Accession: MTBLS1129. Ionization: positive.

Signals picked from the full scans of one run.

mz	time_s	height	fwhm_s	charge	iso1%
413.086	88	5.2e3	7	-	-
234.028	88	4.1e3	7	-	-
543.176	88	3.0e3	6	-	-
498.969	88	2.9e3	8	-	-
490.061	88	2.2e3	5	-	-
429.068	88	1.4e4	8	-	-
422.102	88	1.2e4	4	2	37
154.021	88	8.4e3	7	2	14
370.029	88	8.4e3	7	-	-
222.040	88	8.3e3	5	-	-
559.578	88	7.0e3	3	-	-
337.061	88	6.9e3	7	1	23
369.012	88	6.3e3	7	-	-
229.155	88	6.1e3	6	1	13
216.017	88	5.0e3	4	-	-
556.142	88	4.8e3	3	2	50
357.036	88	3.7e3	2	-	-
288.062	88	3.3e3	5	2	24
239.009	88	3.1e3	2	-	-
429.607	88	2.9e3	4	-	-
421.028	88	2.8e3	3	-	-
311.033	88	2.7e3	5	-	-
193.004	89	1.3e4	7	1	7
482.999	89	1.1e4	7	1	21
205.021	89	7.2e3	7	1	22
388.041	89	6.1e3	8	1	17
156.020	89	4.6e3	4	-	-
464.076	89	4.5e3	3	2	34
356.078	89	3.1e3	4	2	27
236.973	89	3.0e3	2	-	-
605.141	89	2.7e3	4	1	39
414.115	89	2.7e3	2	2	43
411.057	89	2.4e3	8	-	-
598.117	89	2.4e3	3	2	62
317.580	89	2.3e3	5	2	38
396.099	89	5.7e3	7	1	27
499.986	89	3.8e3	8	-	-
255.942	90	6.1e3	4	-	-
258.133	90	3.7e3	2	-	-
141.001	91	1.6e4	2	-	-
285.105	91	1.3e4	2	-	-
77.039	91	1.1e4	1	-	-
163.029	91	1.0e4	1	-	-
88.024	91	9.2e3	22	-	-
350.835	91	8.3e3	2	-	-
220.876	91	6.9e3	1	-	-
280.099	91	6.6e3	2	-	-
100.112	91	6.5e3	2	-	-
368.848	91	5.2e3	2	-	-
467.022	91	4.2e3	8	-	-
101.951	91	2.9e3	22	-	-
361.869	91	2.5e3	1	-	-
258.130	92	3.6e3	10	-	-
230.889	94	2.3e3	11	-	-
271.920	94	2.6e3	7	-	-
216.086	94	2.6e3	3	-	-
279.907	95	2.5e3	3	-	-
272.933	95	3.9e3	4	-	-
275.987	95	2.8e3	3	-	-
236.986	95	2.7e3	5	-	-
173.000	95	3.2e3	5	-	-
236.989	96	3.0e3	4	-	-
239.966	96	3.8e3	4	-	-
236.992	96	2.6e3	2	-	-
271.916	96	2.3e3	2	-	-
357.078	98	3.2e3	11	1	20
216.083	98	2.5e3	3	-	-
218.977	98	2.5e3	3	-	-
220.023	98	1.1e4	9	-	-
271.913	99	2.4e3	2	-	-
272.936	99	4.1e3	4	-	-
189.053	99	2.3e3	22	-	-
79.018	101	1.1e4	96	-	-
255.000	102	4.5e3	6	-	-
220.169	102	2.3e3	11	-	-
290.086	102	2.7e3	6	-	-
290.944	102	1.2e4	25	-	-
108.537	102	5.1e3	32	-	-
279.907	102	2.7e3	8	-	-
160.987	103	1.6e4	146	-	-
145.001	103	5.2e3	76	-	-
254.997	103	4.8e3	5	-	-
338.948	103	3.4e3	22	-	-
357.081	103	3.4e3	7	-	-
178.998	103	2.3e3	24	-	-
220.023	103	1.3e4	13	-	-
162.008	103	6.3e3	58	-	-
236.986	103	2.9e3	6	-	-
274.965	103	4.7e3	20	-	-
204.045	103	3.9e3	23	-	-
291.964	103	3.8e3	23	-	-
263.928	103	3.0e3	24	-	-
185.559	104	3.8e3	38	-	-
118.123	104	9.7e3	24	-	-
254.997	104	4.4e3	5	-	-
257.979	105	1.2e4	23	-	-
187.056	105	1.3e4	53	-	-
334.025	105	4.2e3	3	-	-
308.954	105	3.3e3	18	-	-
112.051	105	3.0e3	6	-	-
293.073	106	4.3e3	4	1	15
275.987	106	3.4e3	9	-	-
262.163	106	3.2e3	3	-	-
189.064	106	3.1e3	3	-	-
230.889	106	2.4e3	5	-	-
275.073	106	1.5e4	4	-	-
159.028	106	5.5e3	5	-	-
221.002	107	2.4e3	8	-	-
250.080	107	3.7e3	7	-	-
124.086	107	4.0e3	14	-	-
271.920	107	2.7e3	12	-	-
247.167	108	4.8e3	6	-	-
920.270	108	3.8e3	3	2	82
216.083	108	2.3e3	3	-	-
216.089	108	2.6e3	3	-	-
272.933	109	4.2e3	10	-	-
325.919	109	2.5e3	9	-	-
189.053	109	2.2e3	7	-	-
297.107	109	3.1e3	3	-	-
246.202	110	4.2e3	3	-	-
258.130	110	3.4e3	9	-	-
218.974	110	2.5e3	11	-	-
236.986	110	2.9e3	3	-	-
192.066	111	3.0e3	3	-	-
167.012	111	8.2e3	23	-	-
239.969	111	4.6e3	4	-	-
258.979	111	2.5e3	41	-	-
351.163	111	3.3e3	3	2	32
309.664	111	2.3e3	2	-	-
467.575	111	2.3e3	2	-	-
327.060	112	1.6e4	2	2	24
542.067	112	1.6e4	2	1	15
355.039	112	1.6e4	2	-	-
668.028	112	8.7e3	3	-	-
334.519	112	6.2e3	2	-	-
397.014	112	4.7e3	3	2	27
652.056	112	4.0e3	3	-	-
330.058	112	2.8e3	3	-	-
501.252	112	2.6e3	3	2	53
653.108	112	1.3e4	2	-	-
136.062	112	1.3e4	3	-	-
112.051	112	1.3e4	3	-	-
278.071	112	5.9e3	2	-	-
388.007	112	5.6e3	2	2	25
512.243	112	5.3e3	2	2	44
338.047	112	5.2e3	2	-	-
691.058	112	5.0e3	1	1	28
268.107	112	4.6e3	3	-	-
652.062	112	3.7e3	3	-	-
383.009	112	3.2e3	2	-	-
320.655	112	2.4e3	3	-	-
405.510	112	2.2e3	2	2	57
556.004	113	4.7e3	3	-	-
153.041	113	4.3e3	2	-	-
464.083	113	3.2e3	4	-	-
405.011	113	2.3e3	2	-	-
420.081	113	2.2e3	2	-	-
354.030	113	1.5e4	2	2	26
335.057	113	5.5e3	2	2	26
518.053	113	3.6e3	3	-	-
286.148	113	2.9e3	3	-	-
294.537	113	2.8e3	2	-	-
363.036	113	2.6e3	2	-	-
992.293	113	2.5e3	4	-	-
479.580	113	1.6e4	2	2	30
517.531	113	3.8e3	3	-	-
252.110	113	2.8e3	5	-	-
498.555	114	9.1e3	2	2	54
487.574	114	3.6e3	3	2	46
707.053	114	3.3e3	3	1	32
506.551	114	2.8e3	3	2	45
263.071	114	1.1e4	3	1	11
310.176	114	5.9e3	7	-	-
254.161	114	5.8e3	2	-	-
654.095	114	8.8e3	2	-	-
188.069	114	8.6e3	2	-	-
234.059	114	6.1e3	3	1	24
245.061	114	5.0e3	1	-	-
487.040	114	4.6e3	3	-	-
487.580	114	3.7e3	2	2	45
210.051	114	3.5e3	3	-	-
468.067	114	3.3e3	6	2	30
391.095	114	3.2e3	2	-	-
377.051	114	2.7e3	3	-	-
692.045	114	2.5e3	2	-	-
267.029	114	1.2e4	3	-	-
333.992	114	1.1e4	3	-	-
102.046	114	9.5e3	3	-	-
91.054	114	9.1e3	3	1	11
131.049	114	8.5e3	1	-	-
119.073	114	8.3e3	3	-	-
204.034	114	7.5e3	2	-	-
302.001	114	6.8e3	3	-	-
93.070	114	5.2e3	3	-	-
453.066	114	5.0e3	3	-	-
77.038	114	4.8e3	3	-	-
352.000	114	4.0e3	3	-	-
246.209	114	2.6e3	3	-	-
393.027	114	2.2e3	3	-	-
272.021	115	4.2e3	3	-	-
339.068	115	3.9e3	5	-	-
435.755	115	3.1e3	2	2	60
117.057	115	2.8e3	3	-	-
550.119	115	5.0e3	2	1	23
439.596	115	4.3e3	2	-	-
491.584	115	4.1e3	3	2	41
518.792	115	2.4e3	2	2	40
447.593	115	2.4e3	2	-	-
281.113	115	2.3e3	1	-	-
589.137	115	8.6e3	2	1	24
279.096	115	8.3e3	4	1	16
306.053	115	6.1e3	2	-	-
458.570	115	2.7e3	2	-	-
510.559	115	2.6e3	3	-	-
573.142	116	7.0e3	2	1	21
462.102	116	4.8e3	2	-	-
314.048	116	4.2e3	2	-	-
476.037	116	3.2e3	2	-	-
447.055	116	2.8e3	3	-	-
592.606	116	2.5e3	3	2	82
315.057	116	2.5e3	2	-	-
617.202	116	1.2e4	2	1	25
298.116	116	9.2e3	2	1	17
244.165	116	4.2e3	3	-	-
357.251	116	4.0e3	3	-	-
385.880	116	2.9e3	3	3	78
600.603	116	2.3e3	3	2	52
440.092	117	5.6e3	3	2	32
581.098	117	2.3e3	2	2	58
467.058	117	3.0e3	2	-	-
448.086	117	2.9e3	2	-	-
240.102	118	1.6e4	2	1	16
262.083	118	5.1e3	1	-	-
347.865	118	2.5e3	2	3	71
291.968	118	2.2e3	2	-	-
263.596	118	7.6e3	3	2	21
447.551	118	2.5e3	3	-	-
306.544	118	5.3e3	2	2	29
612.077	118	2.7e3	3	-	-
574.129	119	1.1e4	2	1	22
305.087	119	8.5e3	2	1	15
258.133	119	3.0e3	5	-	-
590.123	119	3.0e3	2	-	-
255.000	119	2.8e3	2	-	-
328.694	119	2.7e3	2	2	49
534.217	119	2.7e3	2	-	-
350.212	119	2.5e3	3	2	58
256.177	119	2.5e3	2	-	-
552.739	119	2.4e3	2	1	21
327.054	119	2.4e3	3	-	-
265.080	119	1.4e4	2	-	-
509.220	119	7.6e3	3	2	45
236.073	119	5.7e3	15	-	-
487.239	119	3.8e3	2	2	48
282.119	119	3.3e3	2	-	-
531.313	119	2.3e3	2	-	-
498.229	119	2.3e3	2	2	54
452.092	119	2.2e3	2	-	-
266.160	120	8.0e3	2	2	31
520.212	120	2.7e3	2	2	50
285.134	120	2.2e3	2	-	-
257.161	120	6.0e3	2	-	-
400.231	120	3.1e3	2	-	-
204.047	120	2.9e3	2	-	-
239.969	120	5.3e3	4	-	-
126.989	120	3.6e3	73	-	-
272.933	121	5.6e3	7	-	-
272.169	121	3.6e3	3	-	-
238.153	121	2.5e3	3	-	-
275.987	121	2.5e3	2	-	-
448.841	121	1.1e4	2	-	-
188.919	121	8.8e3	1	-	-
77.039	121	5.8e3	2	-	-
100.111	121	4.8e3	2	-	-
458.862	121	3.6e3	2	-	-
122.097	121	2.6e3	1	-	-
361.871	121	2.5e3	2	-	-
86.096	121	2.4e3	2	-	-
217.104	121	1.0e4	4	-	-
282.907	121	2.9e3	9	-	-
182.985	121	2.8e3	81	-	-
308.954	121	2.5e3	22	-	-
167.547	121	2.4e3	2	-	-
185.022	122	1.3e4	66	-	-
298.043	122	4.2e3	17	-	-
357.080	122	2.2e3	22	-	-
348.103	122	4.2e3	2	-	-
271.920	122	3.3e3	6	-	-
443.243	122	3.2e3	2	2	45
326.144	122	2.6e3	2	-	-
315.676	122	2.4e3	2	1	32
427.225	122	1.0e4	2	2	44
386.683	122	3.0e3	2	-	-
218.974	123	2.6e3	6	-	-
216.089	123	2.2e3	6	-	-
472.241	123	8.6e3	2	1	21
217.107	123	8.0e3	2	-	-
247.128	123	6.3e3	2	-	-
255.003	123	2.6e3	2	-	-
275.984	124	2.7e3	3	-	-
370.708	124	2.6e3	2	-	-
324.683	124	2.6e3	3	-	-
311.122	124	2.3e3	2	-	-
370.209	124	7.1e3	2	2	41
457.750	124	2.4e3	2	-	-
295.128	124	2.4e3	2	-	-
147.989	124	2.3e3	8	-	-
257.979	125	1.1e4	15	-	-
468.743	125	4.0e3	2	-	-
272.933	125	6.9e3	3	-	-
434.238	125	2.4e3	2	-	-
167.548	125	2.3e3	2	-	-
403.716	126	3.5e3	2	2	37
173.929	126	2.7e3	33	-	-
277.018	126	2.3e3	3	-	-
279.092	126	7.1e3	30	-	-
302.198	126	2.6e3	1	-	-
241.999	126	2.4e3	4	-	-
195.122	127	9.0e3	2	-	-
347.862	127	3.1e3	2	-	-
255.000	127	2.3e3	3	-	-
220.117	127	1.5e4	1	-	-
233.077	127	5.4e3	2	-	-
242.100	127	4.1e3	2	-	-
219.108	127	3.6e3	2	-	-
201.132	127	2.5e3	2	-	-
400.231	128	4.2e3	2	1	24
365.207	128	3.4e3	3	-	-
359.208	128	2.6e3	3	3	58
365.213	129	3.5e3	3	-	-
258.133	129	2.8e3	6	-	-
247.128	129	1.6e4	2	-	-
201.123	129	3.3e3	3	-	-
325.664	129	3.3e3	2	2	47
230.889	129	2.8e3	35	-	-
147.989	129	2.7e3	42	-	-
229.118	129	2.2e3	2	-	-
424.195	129	5.0e3	2	-	-
347.849	129	2.9e3	2	3	74
218.974	129	2.8e3	11	-	-
344.684	129	2.6e3	2	-	-
275.987	129	2.5e3	5	-	-
521.270	129	2.3e3	2	2	67
220.023	130	6.8e3	20	-	-
431.534	130	9.1e3	2	3	63
635.802	130	3.3e3	3	2	66
255.003	130	2.4e3	4	-	-
506.460	130	5.0e3	2	-	-
506.260	131	3.6e3	2	-	-
632.823	131	3.4e3	2	2	48
506.661	131	3.1e3	2	-	-
632.568	131	2.7e3	3	2	95
408.885	131	9.0e3	2	3	63
612.825	131	2.3e3	2	2	62
207.110	132	1.4e4	2	1	10
241.995	132	2.8e3	6	-	-
257.975	132	1.1e4	6	-	-
118.122	132	6.6e3	22	-	-
202.013	132	6.5e3	110	-	-
201.044	132	3.1e3	1	-	-
477.556	132	2.8e3	2	3	74
236.070	132	4.4e3	2	-	-
239.966	133	6.7e3	15	1	23
516.764	133	2.9e3	2	-	-
302.924	133	2.8e3	6	-	-
402.187	133	3.5e3	2	-	-
604.824	133	3.2e3	2	2	56
403.550	133	8.5e3	3	3	71
593.329	133	8.3e3	2	1	30
316.142	133	6.4e3	2	2	32
524.757	133	3.6e3	2	2	58
334.159	133	2.6e3	3	-	-
173.078	133	2.6e3	3	-	-
195.063	133	2.5e3	2	-	-
417.244	134	1.2e4	2	1	18
446.262	134	6.6e3	2	1	30
365.710	134	9.6e3	2	2	28
384.185	134	3.9e3	2	2	45
236.992	134	3.0e3	2	-	-
472.756	134	2.8e3	3	2	59
258.130	134	2.7e3	2	-	-
729.406	134	2.5e3	2	-	-
186.033	134	2.3e3	5	-	-
236.073	134	4.2e3	6	-	-
430.703	134	3.7e3	2	-	-
265.153	134	3.1e3	2	-	-
485.351	134	2.6e3	2	-	-
546.746	134	2.4e3	2	2	72
546.741	135	2.8e3	3	2	61
610.768	135	9.5e3	2	2	59
405.512	135	8.0e3	2	3	49
664.247	135	6.2e3	3	2	52
607.760	135	5.3e3	2	2	65
661.237	135	4.6e3	2	2	54
618.750	135	4.5e3	2	2	63
613.776	135	4.4e3	2	2	51
271.920	135	3.7e3	6	-	-
599.775	135	3.5e3	2	2	69
420.255	135	2.6e3	2	-	-
139.018	135	1.3e4	145	-	-
